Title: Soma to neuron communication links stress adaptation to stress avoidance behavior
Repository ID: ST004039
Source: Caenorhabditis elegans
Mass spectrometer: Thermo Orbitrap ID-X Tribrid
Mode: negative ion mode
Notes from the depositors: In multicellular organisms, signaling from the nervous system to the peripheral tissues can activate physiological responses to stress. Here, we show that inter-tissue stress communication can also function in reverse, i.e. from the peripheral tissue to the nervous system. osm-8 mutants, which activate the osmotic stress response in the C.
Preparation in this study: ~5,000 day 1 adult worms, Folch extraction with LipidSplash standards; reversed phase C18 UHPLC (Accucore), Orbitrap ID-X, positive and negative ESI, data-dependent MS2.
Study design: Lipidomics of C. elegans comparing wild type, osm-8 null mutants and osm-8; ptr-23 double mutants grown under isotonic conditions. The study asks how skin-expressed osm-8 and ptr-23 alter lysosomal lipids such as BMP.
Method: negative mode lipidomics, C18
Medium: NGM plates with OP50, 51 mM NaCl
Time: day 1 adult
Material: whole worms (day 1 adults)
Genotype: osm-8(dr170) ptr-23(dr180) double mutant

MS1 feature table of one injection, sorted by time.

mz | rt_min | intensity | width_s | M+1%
641.0903 | 17.28 | 8.7e4 | 177 | -
515.2496 | 17.28 | 5.4e4 | 29 | -
740.6490 | 17.30 | 2.3e5 | 5 | -
822.6004 | 17.30 | 1.8e5 | 6 | -
690.5803 | 17.33 | 3.4e5 | 6 | 40
815.5890 | 17.33 | 2.2e5 | 6 | -
941.6923 | 17.33 | 1.7e5 | 6 | -
800.6612 | 17.33 | 8.6e4 | 6 | -
449.2026 | 17.33 | 8.5e4 | 149 | -
493.2289 | 17.33 | 7.6e4 | 166 | -
367.2851 | 17.33 | 4.9e4 | 56 | -
447.1869 | 17.33 | 4.6e4 | 23 | -
403.1606 | 17.33 | 4.4e4 | 58 | -
768.5920 | 17.35 | 2.4e5 | 8 | 42
708.6144 | 17.35 | 1.6e5 | 11 | -
817.6553 | 17.35 | 1.4e5 | 5 | -
731.5962 | 17.35 | 1.3e5 | 6 | -
269.1030 | 17.35 | 9.7e4 | 52 | -
744.6346 | 17.35 | 8.9e4 | 6 | -
303.1084 | 17.35 | 8.1e4 | 88 | -
261.1342 | 17.35 | 7.7e4 | 30 | -
443.2648 | 17.35 | 7.1e4 | 90 | -
475.2908 | 17.35 | 5.6e4 | 26 | -
390.1848 | 17.35 | 5.3e4 | 20 | -
545.2966 | 17.35 | 5.3e4 | 56 | -
427.3062 | 17.35 | 4.3e4 | 162 | -
934.6978 | 17.38 | 2.4e5 | 6 | -
921.7269 | 17.38 | 2.0e5 | 9 | -
407.1920 | 17.38 | 1.3e5 | 175 | -
399.2385 | 17.38 | 9.5e4 | 67 | -
457.2441 | 17.38 | 8.3e4 | 26 | -
339.1446 | 17.38 | 7.2e4 | 53 | -
519.2444 | 17.38 | 6.9e4 | 81 | -
465.2339 | 17.38 | 6.8e4 | 49 | -
858.6660 | 17.38 | 5.9e4 | 6 | -
547.3122 | 17.38 | 5.7e4 | 93 | -
481.2288 | 17.38 | 5.6e4 | 11 | -
529.3016 | 17.38 | 5.4e4 | 9 | -
403.2698 | 17.38 | 5.1e4 | 53 | -
441.2127 | 17.38 | 4.8e4 | 55 | -
